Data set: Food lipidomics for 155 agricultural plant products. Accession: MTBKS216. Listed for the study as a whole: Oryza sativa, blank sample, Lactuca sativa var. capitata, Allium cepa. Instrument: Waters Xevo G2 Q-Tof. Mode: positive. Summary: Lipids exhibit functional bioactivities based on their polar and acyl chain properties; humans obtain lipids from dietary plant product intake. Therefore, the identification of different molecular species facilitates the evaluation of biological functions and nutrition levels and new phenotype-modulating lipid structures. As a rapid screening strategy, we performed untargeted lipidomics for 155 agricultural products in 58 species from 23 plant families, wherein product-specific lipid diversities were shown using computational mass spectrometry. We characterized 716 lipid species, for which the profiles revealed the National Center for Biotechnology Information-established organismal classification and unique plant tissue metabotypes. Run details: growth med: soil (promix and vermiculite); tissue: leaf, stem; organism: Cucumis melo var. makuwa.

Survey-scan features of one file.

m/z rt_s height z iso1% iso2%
797.582 192 4.7e2 - - -
183.149 192 4.3e2 - - -
689.498 194 8.9e2 - - -
673.507 194 7.8e2 - - -
801.575 194 4.5e2 - - -
818.529 194 4.5e2 - - -
783.518 196 1.1e3 - - -
800.549 196 8.1e2 - - -
149.932 196 7.5e2 - - -
774.506 196 6.0e2 - - -
614.446 196 5.9e2 - - -
804.551 196 5.1e2 - - -
842.586 196 4.9e2 - - -
792.570 196 4.7e2 - - -
203.153 198 7.0e2 - - -
190.958 198 6.7e2 - - -
710.456 198 4.6e2 - - -
791.549 200 1.2e3 - - -
335.258 200 9.3e2 - - -
775.574 200 8.0e2 1 65 -
188.959 200 6.9e2 - - -
334.265 202 1.5e3 - - -
688.489 202 1.2e3 - - -
840.553 202 1.0e3 - - -
756.544 202 8.3e2 - - -
755.517 204 1.3e3 - - -
690.507 204 7.6e2 - - -
816.557 204 7.1e2 - - -
714.506 206 8.3e2 - - -
763.484 206 4.1e2 - - -
445.363 207 3.9e2 - - -
169.132 209 5.5e2 - - -
854.628 210 1.1e3 - - -
968.630 213 9.6e2 - - -
377.280 215 1.2e3 - - -
411.277 217 1.2e3 - - -
184.072 217 8.2e2 - - -
793.550 217 7.2e2 - - -
748.496 219 7.9e2 - - -
611.460 219 5.8e2 - - -
149.019 219 4.9e2 - - -
807.562 221 1.6e3 - - -
391.286 221 1.2e3 - - -
773.550 221 1.2e3 - - -
683.521 224 1.1e3 - - -
190.952 224 8.1e2 - - -
1582.075 224 7.6e2 - - -
780.770 230 1.2e3 - - -
711.502 230 1.1e3 - - -
1453.996 233 7.3e2 - - -
599.502 235 1.3e3 - - -
184.073 237 1.6e3 - - -
1494.024 237 1.5e3 - - -
1563.104 237 6.8e2 - - -
895.672 237 6.7e2 - - -
551.432 239 1.1e3 - - -
1483.012 239 6.1e2 - - -
1500.121 241 1.2e3 - - -
1457.044 244 1.1e3 - - -
757.339 244 7.7e2 - - -
782.783 246 8.5e2 - - -
405.283 246 6.1e2 - - -
184.075 248 7.7e2 - - -
852.599 248 5.9e2 - - -
759.716 250 1.6e3 - - -
729.499 250 6.1e2 - - -
764.520 250 4.6e2 - - -
757.668 250 4.2e2 - - -
731.553 252 1.6e3 - - -
758.326 254 1.5e3 - - -
551.511 254 1.1e3 - - -
1447.065 256 1.6e3 1 57 -
1510.128 256 9.8e2 - - -
794.580 256 6.2e2 - - -
603.534 256 6.1e2 - - -
877.648 259 1.6e3 - - -
827.589 259 1.5e3 - - -
806.548 259 9.4e2 1 72 -
710.478 259 6.2e2 - - -
188.962 261 8.2e2 - - -
149.932 261 7.3e2 - - -
786.484 261 6.4e2 - - -
785.386 261 6.0e2 - - -
427.383 263 8.1e2 - - -
737.579 263 5.6e2 - - -
764.550 263 3.9e2 - - -
715.504 265 7.4e2 - - -
904.575 265 6.4e2 - - -
567.414 267 4.4e2 - - -
879.667 269 1.3e3 - - -
188.956 269 6.8e2 - - -
995.653 269 4.1e2 - - -
570.435 271 1.5e3 - - -
951.510 271 1.5e3 - - -
880.669 271 1.4e3 - - -
553.439 271 1.1e3 - - -
792.536 271 9.6e2 - - -
711.472 271 5.0e2 - - -
869.633 271 4.4e2 - - -
620.522 273 1.2e3 - - -
839.631 273 1.2e3 - - -
905.562 273 1.1e3 - - -
714.484 273 9.6e2 - - -
868.649 273 9.4e2 - - -
969.542 275 1.4e3 - - -
716.508 275 1.4e3 - - -
708.550 275 8.6e2 - - -
815.630 275 5.7e2 - - -
840.646 275 5.1e2 - - -
732.575 275 4.2e2 - - -
594.503 277 1.5e3 - - -
947.583 277 5.3e2 - - -
582.510 279 1.4e3 - - -
1530.147 279 1.3e3 - - -
190.962 279 7.3e2 - - -
689.496 279 5.1e2 - - -
406.791 279 4.9e2 - - -
993.615 279 4.8e2 - - -
787.492 280 9.9e2 - - -
787.441 280 5.5e2 - - -
732.538 280 4.4e2 - - -
792.546 280 3.4e2 - - -
716.520 283 9.8e2 - - -
128.110 283 4.4e2 - - -
597.464 285 4.7e2 - - -
802.639 285 3.4e2 - - -
762.558 286 9.1e2 - - -
188.959 286 7.4e2 - - -
149.935 286 6.8e2 - - -
427.374 286 3.5e2 - - -
796.581 289 4.6e2 - - -
199.172 291 4.9e2 - - -
391.280 293 1.2e3 - - -
169.134 293 9.2e2 - - -
763.608 293 8.3e2 - - -
190.958 293 7.1e2 - - -
111.091 293 6.7e2 - - -
689.483 293 5.6e2 - - -
671.465 293 4.1e2 - - -
778.621 295 9.8e2 - - -
763.573 295 7.9e2 - - -
648.560 295 7.5e2 - - -
114.093 295 4.8e2 - - -
782.652 295 3.3e2 - - -
612.179 296 1.7e3 - - -
949.580 296 1.4e3 1 88 -
764.591 296 5.5e2 - - -
750.630 296 5.3e2 - - -
567.414 296 5.0e2 - - -
913.510 296 3.9e2 - - -
584.529 298 1.5e3 - - -
896.673 298 1.5e3 1 77 -
710.467 298 7.7e2 - - -
842.680 298 5.4e2 - - -
914.503 298 4.7e2 - - -
183.148 298 3.7e2 - - -
207.162 298 3.6e2 - - -
660.552 299 1.6e3 - - -
661.547 299 1.5e3 - - -
870.557 299 6.6e2 - - -
904.592 299 6.1e2 - - -
691.498 299 3.9e2 - - -
391.285 301 1.3e3 - - -
149.931 301 8.7e2 - - -
149.025 301 7.6e2 - - -
820.628 301 4.8e2 - - -
717.513 301 3.8e2 - - -
998.718 301 1.7e3 1 64 -
533.457 301 1.1e3 - - -
568.440 301 4.7e2 - - -
125.105 301 4.3e2 - - -
427.382 302 3.8e2 - - -
585.428 302 3.4e2 - - -
486.431 303 1.6e3 - - -
668.616 303 9.9e2 - - -
593.464 303 5.9e2 - - -
840.609 303 4.8e2 - - -
811.575 303 4.7e2 - - -
691.510 303 4.3e2 - - -
792.575 303 3.5e2 - - -
499.478 304 8.8e2 - - -
149.934 304 8.3e2 - - -
170.132 304 7.5e2 - - -
139.120 304 3.6e2 - - -
904.553 306 1.5e3 - - -
263.237 306 1.5e3 - - -
842.603 306 1.4e3 - - -
726.625 306 7.4e2 - - -
139.125 306 4.0e2 - - -
763.484 306 3.7e2 - - -
688.487 308 1.4e3 1 47 -
877.652 308 1.2e3 - - -
598.445 308 9.6e2 - - -
550.410 308 3.3e2 - - -
391.281 309 9.7e2 - - -
844.603 309 8.4e2 - - -
111.094 309 5.5e2 - - -
171.151 309 5.3e2 - - -
662.536 309 5.2e2 - - -
710.477 310 7.0e2 - - -
170.124 310 3.9e2 - - -
865.529 313 1.1e3 - - -
866.516 313 8.2e2 - - -
595.492 313 3.4e2 - - -
1464.987 314 7.3e2 - - -
896.704 314 7.0e2 - - -
892.977 314 4.5e2 - - -
894.801 315 1.5e3 - - -
1342.309 315 1.1e3 - - -
147.924 315 3.6e2 - - -
896.872 316 7.3e2 - - -
550.418 320 4.0e2 - - -
601.522 322 9.2e2 - - -
888.560 322 5.0e2 - - -
625.565 322 4.2e2 - - -
149.931 324 1.2e3 - - -
842.639 324 1.2e3 - - -
781.550 324 1.1e3 - - -
391.284 324 1.1e3 - - -
783.579 324 9.5e2 - - -
842.587 324 5.5e2 - - -
170.127 327 1.4e3 - - -
879.667 327 1.3e3 - - -
339.292 327 1.1e3 - - -
876.535 327 5.8e2 - - -
435.328 327 4.7e2 - - -
598.470 327 4.1e2 - - -
891.553 329 1.4e3 - - -
555.441 329 9.4e2 - - -
169.139 329 4.2e2 - - -
880.685 330 1.4e3 - - -
748.610 330 7.7e2 - - -
817.645 330 6.2e2 - - -
880.668 332 1.1e3 - - -
1002.748 332 1.0e3 - - -
787.617 332 9.4e2 - - -
125.107 332 4.1e2 - - -
480.449 334 1.1e3 - - -
691.503 334 4.9e2 - - -
643.528 334 3.7e2 - - -
527.504 336 1.2e3 - - -
916.524 336 8.0e2 - - -
496.475 336 5.2e2 - - -
666.594 336 4.9e2 - - -
603.537 338 1.0e3 1 46 -
907.510 338 1.0e3 - - -
952.736 338 8.0e2 - - -
1456.025 338 6.3e2 - - -
762.594 338 4.4e2 - - -
671.458 338 4.0e2 - - -
868.639 340 6.4e2 - - -
573.476 340 6.4e2 - - -
149.932 342 9.4e2 - - -
423.269 342 8.0e2 - - -
712.493 342 7.6e2 - - -
714.490 342 7.2e2 - - -
710.472 342 5.7e2 - - -
906.716 343 8.1e2 - - -
785.597 343 7.4e2 - - -
816.730 343 7.3e2 1 48 -
996.802 343 5.2e2 - - -
188.959 344 8.3e2 - - -
848.574 344 5.0e2 - - -
783.582 344 4.2e2 - - -
705.611 344 3.5e2 - - -
479.453 346 1.5e3 - - -
995.776 346 1.1e3 - - -
151.121 346 6.2e2 - - -
931.779 347 1.1e3 - - -
1070.792 347 8.9e2 1 73 -
149.025 347 8.4e2 - - -
190.960 347 7.1e2 - - -
410.773 347 5.2e2 2 41 -
171.152 348 8.1e2 - - -
896.559 348 7.5e2 - - -
410.781 348 6.4e2 - - -
713.484 348 5.3e2 - - -
125.106 348 4.4e2 - - -
844.660 349 1.1e3 - - -
907.540 349 5.5e2 - - -
857.668 349 3.9e2 - - -
155.112 349 3.4e2 - - -
779.537 350 8.2e2 - - -
897.703 350 8.2e2 - - -
378.329 350 7.6e2 - - -
955.622 350 6.4e2 - - -
573.493 350 3.6e2 - - -
760.588 351 8.6e2 - - -
784.597 353 1.3e3 - - -
813.658 353 9.3e2 - - -
713.500 353 5.5e2 - - -
706.630 353 3.8e2 - - -
640.589 355 1.6e3 - - -
170.133 355 1.0e3 - - -
171.146 355 9.1e2 - - -
802.628 355 8.2e2 1 41 -
169.129 355 6.9e2 - - -
788.634 355 4.6e2 - - -
725.709 356 1.2e3 - - -
902.547 356 8.8e2 - - -
577.509 356 8.0e2 - - -
812.661 356 7.8e2 - - -
885.531 356 6.8e2 - - -
688.622 356 6.0e2 - - -
898.743 358 7.1e2 1 57 -
712.503 358 6.9e2 - - -
710.458 358 6.1e2 1 65 -
892.524 358 5.7e2 - - -
842.578 358 3.6e2 - - -
895.535 359 1.2e3 - - -
887.509 359 9.0e2 - - -
425.290 359 8.0e2 - - -
841.691 359 6.4e2 - - -
801.644 359 6.2e2 - - -
890.510 359 3.9e2 - - -
448.826 361 5.1e2 - - -
761.576 361 3.4e2 - - -
869.685 362 1.7e3 - - -
674.607 362 1.1e3 - - -
1002.769 362 1.0e3 - - -
898.712 362 7.6e2 - - -
597.467 362 6.2e2 - - -
850.616 362 5.9e2 - - -
665.526 362 5.2e2 - - -
862.688 362 5.1e2 - - -
882.710 364 1.2e3 - - -
852.682 364 9.6e2 - - -
764.616 364 8.8e2 - - -
516.514 364 5.5e2 - - -
151.076 364 4.4e2 - - -
424.795 366 5.1e2 - - -
909.502 366 4.4e2 - - -
785.641 367 1.4e3 - - -
976.754 367 1.0e3 - - -
785.673 367 9.9e2 - - -
363.268 367 9.3e2 - - -
874.776 367 7.2e2 - - -
716.539 367 3.7e2 - - -
1458.943 369 1.6e3 1 92 -
524.501 369 1.0e3 - - -
649.618 369 9.3e2 - - -
1054.794 369 8.6e2 - - -
872.231 369 5.3e2 - - -
1442.922 369 4.0e2 - - -
690.501 371 1.3e3 - - -
857.695 371 1.2e3 - - -
397.380 371 1.1e3 - - -
764.631 371 1.0e3 - - -
797.671 371 8.2e2 - - -
714.504 371 7.5e2 - - -
573.492 371 6.9e2 - - -
874.427 371 6.6e2 - - -
898.705 371 4.9e2 - - -
873.956 371 4.8e2 - - -
871.184 371 4.3e2 - - -
895.509 371 4.1e2 - - -
825.699 373 1.6e3 - - -
837.659 373 8.6e2 - - -
787.587 373 6.3e2 - - -
713.503 373 5.3e2 - - -
427.375 373 4.8e2 - - -
978.775 375 1.2e3 - - -
710.474 375 1.1e3 - - -
690.512 375 9.5e2 - - -
757.575 375 5.5e2 - - -
869.697 377 7.1e2 - - -
671.466 377 4.1e2 - - -
714.513 378 1.0e3 - - -
642.593 378 9.5e2 - - -
149.022 378 6.6e2 - - -
781.574 378 5.7e2 - - -
1075.818 378 4.2e2 - - -
831.634 378 4.2e2 - - -
426.297 378 3.9e2 - - -
712.492 380 9.2e2 - - -
870.622 380 9.0e2 - - -
784.564 380 6.8e2 - - -
1464.004 380 6.8e2 - - -
1443.955 380 6.5e2 1 110 -
760.570 380 6.1e2 - - -
643.608 380 5.4e2 - - -
907.520 380 5.4e2 - - -
593.275 380 3.4e2 - - -
830.664 382 1.5e3 1 43 -
551.426 382 9.6e2 - - -
689.495 382 9.2e2 - - -
909.544 382 6.3e2 - - -
863.668 382 5.4e2 - - -
796.640 382 4.8e2 - - -
924.690 382 3.7e2 - - -
747.612 382 1.3e3 - - -
744.600 382 9.5e2 - - -
1074.838 382 6.3e2 - - -
786.617 382 5.5e2 - - -
884.775 382 4.1e2 - - -
521.492 383 1.6e3 - - -
884.730 383 1.2e3 - - -
757.550 383 9.3e2 - - -
536.432 383 7.5e2 - - -
149.026 383 7.1e2 - - -
